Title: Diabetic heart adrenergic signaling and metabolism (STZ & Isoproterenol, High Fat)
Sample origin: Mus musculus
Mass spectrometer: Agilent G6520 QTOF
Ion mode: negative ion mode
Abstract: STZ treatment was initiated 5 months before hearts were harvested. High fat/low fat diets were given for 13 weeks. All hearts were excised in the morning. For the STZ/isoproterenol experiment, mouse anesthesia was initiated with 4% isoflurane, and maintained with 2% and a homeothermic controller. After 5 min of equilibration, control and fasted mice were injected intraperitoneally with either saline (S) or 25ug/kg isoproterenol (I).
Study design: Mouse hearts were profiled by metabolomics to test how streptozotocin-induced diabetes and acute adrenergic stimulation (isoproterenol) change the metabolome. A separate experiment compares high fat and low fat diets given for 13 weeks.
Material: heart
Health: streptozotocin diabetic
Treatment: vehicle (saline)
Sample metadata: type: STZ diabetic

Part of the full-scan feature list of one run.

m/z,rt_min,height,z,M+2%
386.013,20.21,9.5e2,-,-
192.983,20.23,1.5e3,-,-
517.017,20.23,1.1e3,-,-
527.994,20.23,1.0e3,-,-
426.011,20.24,2.2e3,-,-
390.009,20.24,1.5e3,-,-
639.938,20.24,1.3e3,1,-
384.996,20.24,1.3e3,-,-
138.974,20.24,1.2e3,-,-
483.981,20.24,1.2e3,-,-
449.018,20.24,1.1e3,-,-
707.121,20.24,1.1e3,-,-
730.103,20.24,1.0e3,-,-
441.957,20.24,9.8e2,-,-
251.120,20.24,9.5e2,-,-
775.032,20.24,8.0e2,-,-
561.962,20.26,4.3e3,1,-
450.018,20.26,3.7e3,1,-
360.064,20.26,3.6e3,-,-
428.040,20.26,3.1e3,-,-
419.976,20.26,3.0e3,-,-
653.123,20.26,1.7e3,-,-
421.972,20.26,1.3e3,-,-
730.098,20.26,1.1e3,-,-
657.949,20.26,1.1e3,-,-
383.051,20.26,9.7e2,-,-
704.133,20.28,3.3e3,1,-
753.056,20.28,2.8e3,1,-
576.059,20.28,2.6e3,1,-
435.054,20.28,2.2e3,-,-
1062.137,20.28,2.0e3,1,-
509.983,20.28,1.7e3,1,-
737.064,20.28,1.6e3,-,-
701.086,20.28,1.3e3,1,-
1040.156,20.28,1.2e3,1,-
439.041,20.28,1.0e3,-,-
254.022,20.28,8.4e2,-,-
588.059,20.29,1.5e3,1,-
717.066,20.29,1.4e3,-,-
372.042,20.29,1.1e3,-,-
432.006,20.29,1.1e3,-,-
545.935,20.29,8.2e2,-,-
150.974,20.31,1.5e3,-,-
487.983,20.31,1.5e3,-,-
813.054,20.31,1.5e3,1,-
835.036,20.31,1.1e3,1,-
523.952,20.31,8.6e2,-,-
459.038,20.33,2.4e3,-,-
604.052,20.33,1.8e3,-,-
529.980,20.33,1.1e3,-,-
459.988,20.34,3.9e3,-,-
485.977,20.34,2.1e3,-,-
585.956,20.34,1.7e3,-,-
601.929,20.34,9.9e2,-,-
683.932,20.34,8.9e2,-,-
583.950,20.34,8.1e2,-,-
114.929,20.38,2.7e3,-,-
565.945,20.38,1.3e3,-,-
309.091,20.38,8.0e2,-,-
1033.914,20.41,4.1e3,1,14
165.014,20.41,1.4e3,-,-
454.817,20.41,1.2e3,-,-
938.977,20.41,9.5e2,-,-
121.025,20.43,1.9e3,-,-
531.261,20.43,7.8e2,-,-
232.900,20.44,4.2e3,-,-
254.971,20.44,3.0e3,-,-
298.861,20.44,1.4e3,-,-
96.966,20.48,3.6e3,-,-
356.842,20.48,3.3e3,-,-
454.813,20.48,1.6e3,-,-
394.836,20.49,2.4e3,-,-
828.969,20.49,1.4e3,-,-
220.893,20.49,1.1e3,-,-
360.866,20.49,1.0e3,-,-
396.840,20.49,1.0e3,-,-
1017.946,20.51,2.5e3,1,-
330.871,20.51,2.2e3,-,-
158.925,20.51,1.5e3,-,-
258.910,20.51,1.2e3,-,-
514.768,20.51,9.9e2,-,-
336.877,20.52,3.5e3,-,-
118.947,20.52,2.7e3,-,-
214.885,20.52,1.6e3,-,-
280.900,20.52,1.3e3,-,-
452.805,20.52,9.6e2,-,-
999.900,20.52,8.3e2,-,-
134.919,20.52,8.3e2,-,-
316.870,20.54,1.2e3,-,-
175.941,20.54,1.0e3,-,-
352.848,20.56,1.9e3,-,-
414.835,20.56,1.1e3,-,-
156.930,20.57,2.8e3,-,-
376.831,20.57,1.4e3,-,-
178.880,20.57,1.4e3,-,-
396.844,20.57,9.0e2,-,-
436.806,20.59,2.6e3,-,-
434.821,20.59,2.5e3,-,-
256.229,20.59,1.0e3,-,-
178.882,20.61,1.1e3,-,-
262.894,20.62,8.2e2,-,-
338.876,20.64,1.9e3,-,-
428.843,20.64,8.7e2,-,-
505.245,20.64,8.6e2,-,-
1001.894,20.64,8.2e2,-,-
196.916,20.66,8.0e2,-,-
358.872,20.67,1.3e3,-,-
315.871,20.67,1.2e3,-,-
318.865,20.67,1.1e3,-,-
200.940,20.67,1.1e3,-,-
375.836,20.67,9.8e2,-,-
316.867,20.72,1.4e3,-,-
478.808,20.72,8.1e2,-,-
392.848,20.74,1.6e3,-,-
238.893,20.74,1.1e3,-,-
297.862,20.74,1.1e3,-,-
256.898,20.74,9.9e2,-,-
298.861,20.76,1.2e3,-,-
494.771,20.76,8.2e2,-,-
356.837,20.77,2.7e3,-,-
276.886,20.77,1.4e3,-,-
340.868,20.77,1.1e3,-,-
512.779,20.77,8.0e2,-,-
450.823,20.79,1.7e3,-,-
338.879,20.79,1.4e3,-,-
237.894,20.79,9.0e2,-,-
138.929,20.79,8.7e2,-,-
330.883,20.81,2.2e3,-,-
276.879,20.81,1.3e3,-,-
292.878,20.81,9.2e2,-,-
396.844,20.82,1.1e3,-,-
214.887,20.86,1.3e3,-,-
196.905,20.86,1.2e3,-,-
256.895,20.86,1.1e3,-,-
476.813,20.92,1.4e3,1,51
178.961,20.92,1.2e3,-,-
253.914,20.92,1.0e3,-,-
291.024,20.92,8.7e2,-,-
295.872,20.94,1.2e3,-,-
390.858,20.96,3.1e3,1,-
152.922,20.96,1.5e3,-,-
505.247,20.96,8.7e2,-,-
398.844,20.97,1.3e3,-,-
138.932,20.97,8.5e2,-,-
282.243,20.97,8.2e2,-,-
432.813,20.99,2.2e3,-,-
354.841,20.99,1.7e3,-,-
260.902,20.99,1.2e3,-,-
116.946,20.99,9.4e2,-,-
510.786,20.99,8.9e2,-,-
372.846,21.01,4.3e3,-,-
262.997,21.01,3.6e3,1,-
235.906,21.01,2.1e3,-,-
330.888,21.02,2.4e3,-,-
156.934,21.04,1.5e3,-,-
134.890,21.04,1.1e3,-,-
373.847,21.07,1.2e3,-,-
350.850,21.07,1.0e3,-,-
158.935,21.07,9.9e2,-,-
461.254,21.09,1.2e3,-,-
384.956,21.09,1.1e3,-,-
176.890,21.09,9.6e2,-,-
133.005,21.12,9.2e2,-,-
396.856,21.19,1.4e3,1,-
116.950,21.24,1.3e3,-,-
332.850,21.25,1.3e3,-,-
337.887,21.27,1.1e3,-,-
330.852,21.27,1.0e3,-,-
112.933,21.32,1.3e3,-,-
366.878,21.32,1.0e3,-,-
293.880,21.32,9.6e2,-,-
210.924,21.34,2.4e3,-,-
138.935,21.34,9.7e2,-,-
201.018,21.34,8.6e2,-,-
447.263,21.35,8.4e2,-,-
280.228,21.37,1.1e3,-,-
268.894,21.37,8.4e2,-,-
274.876,21.39,1.3e3,-,-
332.853,21.39,9.2e2,-,-
489.263,21.39,8.5e2,-,-
233.917,21.40,4.0e3,-,-
257.918,21.42,1.0e3,-,-
176.898,21.42,1.0e3,-,-
292.882,21.47,3.9e3,1,-
476.079,21.47,1.9e3,-,-
310.893,21.49,2.2e3,1,83
259.911,21.49,1.0e3,-,-
335.891,21.49,9.7e2,-,-
959.949,21.49,8.1e2,-,-
288.902,21.50,4.3e3,-,-
364.879,21.50,2.0e3,-,-
370.860,21.50,8.5e2,-,-
487.270,21.52,1.0e3,-,-
370.854,21.52,9.2e2,-,-
260.909,21.52,8.4e2,-,-
461.261,21.54,1.3e3,1,-
366.881,21.54,9.5e2,-,-
214.907,21.55,2.1e3,-,-
396.853,21.55,1.6e3,-,-
449.280,21.57,8.0e2,-,-
